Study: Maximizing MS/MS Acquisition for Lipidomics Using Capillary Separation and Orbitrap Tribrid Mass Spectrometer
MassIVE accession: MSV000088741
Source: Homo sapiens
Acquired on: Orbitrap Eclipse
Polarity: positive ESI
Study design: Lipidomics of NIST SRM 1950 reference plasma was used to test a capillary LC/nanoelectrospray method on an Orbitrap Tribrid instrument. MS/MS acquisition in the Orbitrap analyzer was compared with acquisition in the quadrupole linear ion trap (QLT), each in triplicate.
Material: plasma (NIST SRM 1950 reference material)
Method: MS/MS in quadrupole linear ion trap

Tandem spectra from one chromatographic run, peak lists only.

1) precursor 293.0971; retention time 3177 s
57.0090	12
59.0341	18
69.0010	7
71.0480	9
81.0781	6
93.1140	4
101.1090	100
107.0560	5
123.1280	69
126.9580	4
134.8851	5
149.0680	22
163.1670	4
177.2241	6
191.1720	4
196.9621	8
232.9350	6
236.8960	6
251.1780	7
257.2001	6
275.2600	6

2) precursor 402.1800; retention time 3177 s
73.0120	17
91.1021	10
99.0460	100
100.0761	35
128.9420	9
138.9310	5
149.0290	16
149.9620	13
167.0400	13
167.9721	10
171.0710	25
185.1031	12
221.0381	33
222.0440	49
225.0520	69
226.0350	76
227.0130	6
227.7990	6
228.1230	7
239.0141	39
240.0900	48
281.9641	7
295.0520	13
296.0500	56
298.8690	10
300.0341	24
313.0321	12
314.1440	20

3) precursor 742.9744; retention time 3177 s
184.0560	11
383.7660	9
398.8100	19
412.0140	9
425.8191	12
426.6770	21
452.8251	7
453.6700	20
453.9760	23
467.8961	14
468.8680	25
469.4430	9
481.8400	6
483.2500	6
495.8411	43
509.6950	6
510.1490	12
510.9060	63
524.2220	7
525.2081	11
534.7470	6
536.0901	8
537.9761	100
546.7630	7
553.7281	6
570.6111	7
618.9510	10
619.8080	80

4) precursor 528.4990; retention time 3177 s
102.1291	100
103.1131	23
104.1121	14
184.0030	22

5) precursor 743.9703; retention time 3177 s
88.0780	25
102.0820	15
184.0970	49
185.0440	19
286.2270	97
401.7031	15
402.3791	15
402.8660	23
414.7170	69
415.2101	41
428.9690	16
429.8480	33
443.7891	23
455.3311	17
457.0031	32
470.8600	26
471.7000	19
498.8220	73
512.7990	37
513.6220	46
513.9850	34
514.2910	21
528.1450	30
540.9561	100
563.9630	15
580.9550	17
622.2230	16
622.8431	78

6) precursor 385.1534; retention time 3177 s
72.9730	18
74.0521	9
75.0601	8
90.9770	11
148.8960	18
150.9740	15
167.0330	20
169.0040	11
221.0750	27
222.0701	8
223.0200	30
225.0520	54
225.7620	6
226.1850	27
227.1040	100
228.8271	19
239.1100	37
240.1070	11
241.0990	45
297.1860	23
297.9420	10
298.8370	16
299.1740	12
300.0600	9
300.7231	11
301.1780	11
317.2501	6
358.8600	17

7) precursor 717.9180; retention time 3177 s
88.0880	100
184.0940	72
238.8841	22
356.7331	36
359.8950	25
387.7160	23
388.1450	35
400.8530	33
429.0130	24
443.7780	45
445.9950	24
457.6911	29
485.9550	71
496.5910	24
496.9050	25
506.6780	19
511.6970	32
512.8750	58
513.9041	38
517.5470	19
523.0130	25
524.9080	94
527.1360	25
539.0100	26
540.9811	21
566.9791	47
581.9510	25
594.9321	31

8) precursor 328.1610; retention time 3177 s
56.9510	5
73.0130	9
88.0331	5
90.9960	5
99.0691	13
102.0990	5
221.0940	74
225.0110	34
232.9171	4
239.0530	100

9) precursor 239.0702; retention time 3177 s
54.9220	12
56.9790	27
59.0100	12
68.9810	10
70.9491	10
73.0200	35
81.0191	17
83.0470	6
85.0760	8
88.9961	29
91.0200	65
95.0860	19
97.0380	7
102.0711	100
105.1460	45
107.0111	7
109.1441	6
119.0790	12
123.0290	20
132.9931	14
137.1820	11
163.0720	12
165.1161	8
178.9091	8
193.0511	9
211.2360	9
220.9210	46
221.2810	38

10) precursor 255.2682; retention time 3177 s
55.0350	35
56.9520	100
67.0411	14
69.0081	54
70.9330	32
80.9850	24
83.0800	45
84.9980	15
95.0660	18
97.1270	37
99.0380	25
109.0410	15
111.0010	22
114.1310	22
121.0190	13
123.0530	14
125.0800	12
133.1771	12
139.0951	20
142.0630	24
143.1300	11
149.1130	16
158.9520	10
166.9821	13
171.0550	12
173.0690	18
195.1661	18
213.0810	30

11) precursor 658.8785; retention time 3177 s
193.0291	8
382.4401	12
396.8830	11
408.9471	16
423.7440	23
426.7970	12
437.6940	15
438.8641	14
450.9920	30
465.6541	15
466.0080	13
479.6591	14
480.2210	10
492.4880	8
492.8960	47
507.0941	18
507.7041	100
510.9701	16
521.6270	15
522.0240	29
534.1091	9
534.6851	53
535.0521	53
537.8931	15
548.8431	14
575.1351	10
616.5400	8
616.9870	78

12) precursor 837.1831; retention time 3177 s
86.0420	21
184.1920	94
227.0491	40
238.9190	17
328.6530	49
359.9400	36
371.3370	29
382.6781	25
401.4601	33
416.4950	16
466.2010	18
467.1380	31
467.8420	19
488.7090	22
498.8730	20
509.6500	22
510.1390	17
535.5471	43
552.1750	100
554.8510	22
572.8590	31
584.1650	18
626.2131	18
654.7170	53
728.2820	17
729.5140	33
751.2291	17
778.5460	17

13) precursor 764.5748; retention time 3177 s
86.1170	4
103.1030	9
104.0970	5
183.7780	5
184.0780	100
184.9911	4
625.5430	9
679.5840	6

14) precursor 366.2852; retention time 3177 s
56.9331	100
59.0091	84
70.9690	24
72.0710	7
74.0460	12
81.0841	10
95.1110	29
98.8770	13
101.0880	72
102.0560	16
107.0480	10
120.9480	9
123.1050	14
141.1100	7
145.0280	12
148.8691	9
165.9430	10
180.9641	13
195.0871	9
195.8780	10
198.2060	7
214.0431	8
264.1830	15
277.9440	9
289.3350	8
306.3220	11
324.1691	11
349.0430	8

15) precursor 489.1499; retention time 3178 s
72.9000	13
73.9600	53
91.0610	12
102.0690	22
105.0700	100
123.1620	63
167.0280	30
173.0451	11
199.2380	12
225.1050	57
239.0241	20
242.1311	11
255.1700	13
257.0821	34
319.3701	18
339.0881	18
376.9641	12
393.1980	15
402.7930	19
406.1681	15
409.3770	15
411.0780	76
411.4621	18
418.6900	20
419.0171	99
444.6600	12
446.8130	13
483.1110	12

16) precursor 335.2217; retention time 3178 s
56.9140	13
58.9430	5
68.9771	7
69.8910	5
85.0551	22
95.0920	9
96.9590	5
102.0750	33
108.9681	7
114.1360	10
121.1200	45
123.1410	5
137.1360	6
148.9220	100
163.1010	11
165.0510	8
197.9310	5
207.1170	5
223.1341	6
233.1771	9
240.9270	17
247.1390	5
251.0951	6
273.2001	5
275.1930	8
298.9561	5
317.0620	6
317.3620	7

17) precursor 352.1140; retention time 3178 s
54.9631	5
99.0910	100
100.9621	7
102.0240	15

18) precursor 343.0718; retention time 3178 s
57.0121	18
68.9870	7
73.0890	50
74.9841	28
91.0680	63
92.9921	14
99.1061	8
101.0371	18
102.0940	53
104.9331	66
110.9681	7
137.0080	10
149.1151	6
163.0500	100
174.9711	14
191.1561	12
207.2281	7
211.0081	14
229.0330	7
243.1911	9
254.9520	19
255.2520	7
285.0901	10
297.0060	6
301.0901	9
325.1670	9
326.7440	27
327.1150	14

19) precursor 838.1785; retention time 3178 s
102.1080	100
102.9860	8
184.0390	21
384.9090	10
400.7001	6
468.7260	7
477.4901	5
511.0831	12
525.9590	10
552.7940	17
553.2180	15
585.0460	25
589.4971	4
726.1920	4

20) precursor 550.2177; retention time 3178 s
222.0050	11
223.0640	10
225.9860	5
239.1270	10
240.0650	8
241.0161	8
356.1161	5
357.0010	17
384.8120	100
426.8281	65
468.8961	38
510.9450	19

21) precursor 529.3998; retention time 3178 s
102.1111	100
103.1370	21
104.0591	27
184.1030	32
511.3720	6

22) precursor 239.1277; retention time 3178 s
44.9071	40
55.0200	10
56.9640	48
67.0001	7
69.0360	13
70.9530	18
73.0270	46
80.9850	20
89.0270	35
91.0220	69
95.0281	23
97.0490	9
105.0020	37
109.1181	17
119.0780	8
123.0311	17
133.1301	21
137.0890	8
146.9941	10
149.1110	9
155.0131	9
161.0760	13
163.0571	11
164.9280	9
183.1020	10
197.1530	16
211.0120	12
221.0851	100

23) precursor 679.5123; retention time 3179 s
184.0580	8
227.2491	12
271.0060	7
291.2220	7
292.2710	10
309.1250	11
336.1600	6
337.0981	10
430.1920	9
435.3170	12
444.9550	8
452.3040	8
499.8070	10
501.1020	9
503.4921	7
511.2220	9
513.8290	10
553.9850	6
555.0020	11
555.7890	19
561.4660	6
562.2430	6
601.4950	6
619.2110	11
626.9841	13
661.5360	100
662.5041	14
665.3860	9

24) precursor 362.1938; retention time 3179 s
80.9320	11
83.0310	11
88.1120	100
99.0320	30
128.9890	18
157.9581	10
185.1721	34
189.1070	10
190.0890	14
192.9300	9
204.0811	14
227.8150	9
228.8831	11
231.9490	15
232.9991	20
249.8680	11
250.1780	24
275.1120	13
281.7910	15
283.3270	14
302.1210	14
303.1501	15
304.3030	14
315.0250	19
319.9051	45
320.2060	11
327.1841	11
345.0891	18

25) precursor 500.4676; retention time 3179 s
71.0341	7
74.0200	100
75.0150	10
80.9400	5
88.0551	20
95.0901	9
102.0730	60
102.9400	15
135.0780	8
158.9431	9
175.0480	5
184.1061	7
265.1920	15
284.8610	8
332.9801	17
357.9940	5
358.3501	14
359.8560	12
364.7150	5
381.4470	5
385.7920	11
389.0760	6
423.9340	7
438.1430	8
445.4241	8
454.8560	10
464.9340	8
495.9671	16

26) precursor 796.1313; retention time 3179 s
102.1291	100
103.1300	21
184.0250	6
355.0460	4
425.9370	8
469.8990	6
481.6570	5
514.0250	4
518.6220	6
523.6960	8
528.0720	4
528.8500	10
555.9830	13
568.5790	4
581.1501	6
587.1340	7
587.8840	11
590.9081	5
703.2600	4
717.9880	7

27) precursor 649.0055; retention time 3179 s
328.3031	15
354.8750	15
356.9771	42
366.3870	14
380.8170	16
382.7160	19
398.9600	43
412.9680	23
413.7200	26
414.0791	16
422.7431	15
428.0560	13
440.9190	16
455.7640	100
464.8330	59
482.9740	46
498.0171	19
507.2020	42
510.8380	24
521.0950	21
522.0230	16
538.9430	17
549.0150	49
565.2361	19
578.6560	13
581.1070	36
603.3130	15
621.8680	13

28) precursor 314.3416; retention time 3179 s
54.9381	62
56.9511	7
78.9420	4
80.9950	37
91.0220	100
92.0250	53
99.0851	7
148.9920	40
149.9990	33
225.0130	81
225.9790	5

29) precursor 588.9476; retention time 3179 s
225.0571	41
239.0570	24
285.2451	16
358.3620	47
358.7280	100
359.0601	37
373.9260	75
385.1200	22
389.0081	13
397.7940	16
398.4800	15
399.8560	42
401.0740	34
415.7390	16
424.7100	35
426.9340	13
428.7360	19
439.7831	26
441.6770	30
442.7990	81
457.7320	35
458.0800	16
484.0561	16
484.7821	54
500.4001	15
520.7500	19
549.0110	15
562.7200	24

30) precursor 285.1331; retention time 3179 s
57.0290	86
62.9360	18
66.9730	14
69.0691	27
71.0761	39
80.9541	14
83.0910	20
88.1211	78
89.0950	35
89.9290	16
97.1040	21
98.9721	99
105.1181	12
109.1281	23
131.1360	12
142.0440	82
143.0630	82
144.1040	100
161.0340	29
169.0460	12
197.1221	14
201.1661	18
210.9750	12
213.0771	12
222.9791	16
243.1920	15
268.8291	52
269.1660	23

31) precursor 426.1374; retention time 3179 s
71.0861	6
88.0040	12
101.0350	31
102.0470	5
111.0570	4
155.0791	7
184.1700	8
228.9600	37
271.0630	10
349.1521	7
354.7461	8
355.7250	100
356.2680	15
357.7771	11
381.0261	5
384.2210	8
407.9870	6
408.7110	5
409.2501	7

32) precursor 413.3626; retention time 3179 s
56.9790	10
71.0450	12
73.9700	8
85.0340	14
94.9710	4
102.0981	100
109.1091	6
111.0600	14
129.0070	20
233.2760	6
265.1121	4
267.0861	5
295.2430	5
301.1920	5
355.6660	5
357.9471	7
385.4601	5

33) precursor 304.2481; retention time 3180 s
55.0210	11
68.9720	34
83.0181	6
99.0411	14
111.0920	100
113.0840	16
199.1801	8
215.1420	5
243.9901	4

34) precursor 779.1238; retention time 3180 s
101.9760	66
320.8050	26
354.9010	18
356.7240	26
383.9770	23
387.7420	27
400.0590	17
401.1720	26
423.8060	25
428.8750	20
429.6781	41
439.7290	18
466.1641	25
471.8151	41
490.7940	28
513.4271	19
513.8280	51
514.4401	26
522.9680	18
526.5270	19
529.7310	31
545.7690	31
549.9860	100
554.7061	35
581.8331	62
596.3710	27
608.9261	31
761.2220	34

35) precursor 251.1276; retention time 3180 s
57.0150	11
58.9650	100
95.0761	11
98.9520	22
120.0701	7
148.9780	23
153.0750	7
175.1011	4
233.0390	12

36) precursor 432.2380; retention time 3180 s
74.0120	7
80.9131	5
88.0580	10
88.9920	7
102.0731	29
111.0950	5
119.0820	100
132.9460	18
133.9910	5
135.0200	40
149.1421	5
163.1401	6
167.0090	15
171.1240	4
256.2370	7
261.0660	7
264.1460	4
267.0470	4
328.0630	5
351.2420	5
355.2321	12
361.0270	10
361.8920	19
375.1710	7
390.2040	11
397.2420	9
401.0961	7
414.0280	12

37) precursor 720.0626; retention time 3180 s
88.0160	100
277.9370	7
359.0311	8
367.0630	6
373.6530	11
384.8430	7
386.9621	10
424.6801	13
428.7100	7
430.9910	13
439.9430	7
454.9500	8
468.8790	8
487.0740	10
495.0040	9
500.5731	15
511.6780	15
515.6611	7
525.7051	7
540.6930	9
553.9340	13
555.1450	10
573.2820	7
608.0450	9
610.2750	7
620.9440	7
660.4630	7
687.3040	27

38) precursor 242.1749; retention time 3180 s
56.8990	100
70.9871	16
74.1070	12
82.9330	19
91.0400	10
95.0811	17
98.0750	21
102.0771	23
103.1120	18
109.1101	26
111.0891	25
112.1051	16
113.9970	13
134.1421	11
137.0110	18
141.9350	13
145.9480	10
154.9560	15
157.8251	25
169.1630	27
182.1490	24
185.9510	13
188.0560	38
188.9660	16
197.2270	19
200.0650	33
213.9310	20
224.2221	43

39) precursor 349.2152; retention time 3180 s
56.9770	5
88.0090	23
102.1080	100
121.0431	6
147.0350	19
149.0880	9
228.9720	12
331.3200	5

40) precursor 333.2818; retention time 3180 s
56.9071	26
62.9341	20
70.9690	37
80.9921	23
82.9840	14
85.0000	15
95.0540	36
96.9430	31
109.1340	26
119.0950	35
121.0710	41
122.9040	26
133.1140	43
137.0770	18
149.0320	74
150.1110	26
150.9840	19
177.0380	13
197.0040	100
222.2030	13
224.1250	27
230.1750	13
245.2260	13
273.2841	23
290.9801	34
297.0540	15
315.1741	23
318.1130	21

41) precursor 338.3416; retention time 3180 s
56.9721	100
58.9240	13
68.9780	21
70.9960	28
72.9770	13
85.0660	18
88.0830	34
95.0540	20
97.0270	22
99.0961	18
100.0990	23
111.0301	30
121.1180	13
123.0461	18
137.0130	23
147.0640	21
148.9740	21
155.1441	14
165.0080	30
182.1791	27
193.0431	18
210.1960	20
221.0880	15
227.1541	14
249.2090	84
267.1880	20
305.2380	25
323.3481	22

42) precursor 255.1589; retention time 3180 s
42.9450	10
54.9170	27
56.9841	100
68.9570	46
71.0760	36
83.0510	27
85.0820	26
93.0631	7
95.0920	13
97.0561	31
98.8701	15
107.1471	9
109.1060	18
111.0870	10
113.9600	11
120.9700	12
123.0290	9
135.0940	16
138.9580	14
149.0050	16
152.9601	7
161.0041	11
170.9520	10
173.1550	12
177.1561	9
195.2270	14
199.0550	22
237.1060	14

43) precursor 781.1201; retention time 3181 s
102.0480	20
115.0110	13
146.9470	31
183.8110	15
184.1440	50
369.1420	9
379.0840	24
399.8950	14
424.9210	18
426.0461	14
454.0280	10
455.3910	11
466.7880	12
467.8520	10
483.0700	10
509.0140	19
509.8401	51
510.3560	20
524.8900	52
528.8260	9
551.9640	100
556.8580	25
583.7761	36
584.1530	34
587.9351	24
598.5400	20
722.5810	26
762.7970	17

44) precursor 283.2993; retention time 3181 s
54.9530	10
88.0551	36
142.0540	100

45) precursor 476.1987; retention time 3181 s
141.9530	87
148.9331	53
151.1540	41
167.0921	32
169.1000	44
220.9651	47
222.0950	23
222.7431	33
223.1750	45
224.0840	37
224.9541	31
226.0151	69
227.0610	69
239.0440	30
240.1360	77
240.9830	45
242.0900	37
284.1600	26
297.2891	39
298.1770	45
299.7791	24
301.1820	48
301.9840	33
334.8451	25
356.2631	26
358.1010	32
371.2231	24
372.2200	100

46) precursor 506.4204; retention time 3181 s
69.0040	8
70.0030	7
73.9880	10
82.9800	16
95.0300	12
102.0630	100
120.9930	12
124.0960	14
135.1540	15
167.0730	9
199.1200	10
242.0630	13
281.8370	13
301.1151	7
302.1120	10
324.3200	10
336.2080	15
374.2110	11
377.2321	8
385.0260	18
386.3310	12
401.8980	8
405.2770	7
413.3920	9
419.7800	11
462.9380	7
478.1970	12
488.4940	18

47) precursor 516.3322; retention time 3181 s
56.9300	8
83.0671	13
89.1011	31
89.9181	14
90.8620	9
95.0740	14
114.9690	10
119.0901	39
120.9930	28
122.1350	21
152.0770	9
175.1431	12
182.8151	13
298.0330	8
300.0970	8
327.3120	25
351.1521	10
355.2620	100
394.2980	8
421.1930	8
422.2710	10
428.3320	8
439.1590	11
456.2550	9
481.4640	10
498.5580	14
499.2191	23
507.4420	15

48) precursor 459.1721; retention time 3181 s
72.9470	21
74.0650	9
90.9630	10
102.1351	25
149.0260	64
150.0231	51
159.0661	32
166.9111	81
167.9961	24
220.9990	53
222.1761	32
224.9980	100
225.9830	78
227.0621	23
228.0000	19
239.0610	38
240.0350	79
280.9301	20
281.9780	9
294.0121	12
296.1281	35
299.1020	62
299.9680	82
310.2511	10
369.8980	12
383.4531	27
388.0230	10
425.3260	11

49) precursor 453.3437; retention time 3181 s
69.0900	6
74.0771	5
84.9550	6
95.0531	9
117.0000	5
175.1141	6
209.1650	18
210.1420	22
226.2801	9
255.0130	4
257.2621	14
319.0180	5
326.0771	5
336.1460	19
337.3970	4
340.1730	7
356.0821	8
387.3410	4
390.1830	5
391.1781	4
393.1160	11
394.2030	6
411.1660	8
435.4211	100

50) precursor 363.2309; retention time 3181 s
57.0020	18
102.1151	100
148.9610	41
250.9790	6

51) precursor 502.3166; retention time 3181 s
88.0930	100
102.1270	11
202.0760	6
226.8820	5
308.3181	9
359.3051	4
